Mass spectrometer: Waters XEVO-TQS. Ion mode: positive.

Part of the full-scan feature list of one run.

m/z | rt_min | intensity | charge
359.594 | 13.36 | 1.1e7 | -
539.918 | 13.36 | 7.9e6 | -
516.682 | 13.36 | 7.7e6 | -
139.625 | 13.36 | 7.3e6 | -
711.270 | 13.36 | 7.3e6 | -
430.073 | 13.36 | 7.0e6 | -
408.309 | 13.41 | 6.9e6 | -
628.827 | 13.47 | 7.3e6 | -
628.507 | 13.52 | 8.1e6 | -
562.578 | 13.52 | 7.7e6 | -
606.104 | 13.57 | 8.3e6 | -
539.982 | 13.57 | 8.2e6 | -
496.198 | 13.57 | 7.9e6 | -
496.326 | 13.62 | 1.0e7 | -
334.820 | 13.68 | 9.1e6 | -
583.829 | 13.68 | 7.2e6 | -
798.639 | 13.68 | 7.0e6 | -
474.562 | 13.73 | 7.4e6 | -
528.460 | 13.78 | 9.1e6 | -
408.181 | 13.78 | 8.8e6 | -
325.921 | 13.78 | 8.0e6 | -
683.810 | 13.89 | 7.4e6 | -
528.076 | 13.89 | 7.2e6 | -
665.632 | 13.89 | 6.7e6 | -
496.262 | 13.94 | 9.0e6 | -
490.565 | 13.94 | 8.0e6 | -
518.090 | 13.94 | 7.8e6 | -
518.474 | 13.99 | 8.0e6 | -
539.790 | 13.99 | 7.8e6 | -
628.187 | 13.99 | 7.6e6 | -
584.789 | 13.99 | 7.4e6 | -
446.525 | 13.99 | 6.5e6 | -
584.597 | 14.05 | 9.5e6 | -
628.443 | 14.05 | 9.0e6 | -
473.986 | 14.05 | 9.0e6 | -
578.644 | 14.05 | 8.0e6 | -
622.682 | 14.05 | 7.2e6 | -
488.133 | 14.05 | 6.3e6 | -
570.195 | 14.10 | 7.4e6 | -
430.201 | 14.10 | 7.3e6 | -
401.715 | 14.10 | 7.0e6 | -
517.962 | 14.15 | 7.2e6 | -
539.726 | 14.15 | 7.1e6 | -
561.937 | 14.20 | 8.1e6 | -
606.104 | 14.20 | 7.8e6 | -
628.571 | 14.26 | 8.7e6 | -
408.245 | 14.31 | 7.6e6 | -
584.853 | 14.36 | 7.5e6 | -
334.884 | 14.36 | 7.1e6 | -
326.626 | 14.36 | 6.9e6 | -
584.981 | 14.36 | 6.2e6 | -
518.026 | 14.41 | 7.4e6 | -
666.656 | 14.41 | 6.2e6 | -
517.898 | 14.47 | 7.0e6 | -
430.265 | 14.52 | 7.4e6 | -
583.957 | 14.52 | 6.7e6 | -
554.960 | 14.57 | 7.5e6 | -
570.451 | 14.57 | 6.9e6 | -
798.639 | 14.63 | 6.1e6 | -
334.820 | 14.73 | 8.9e6 | -
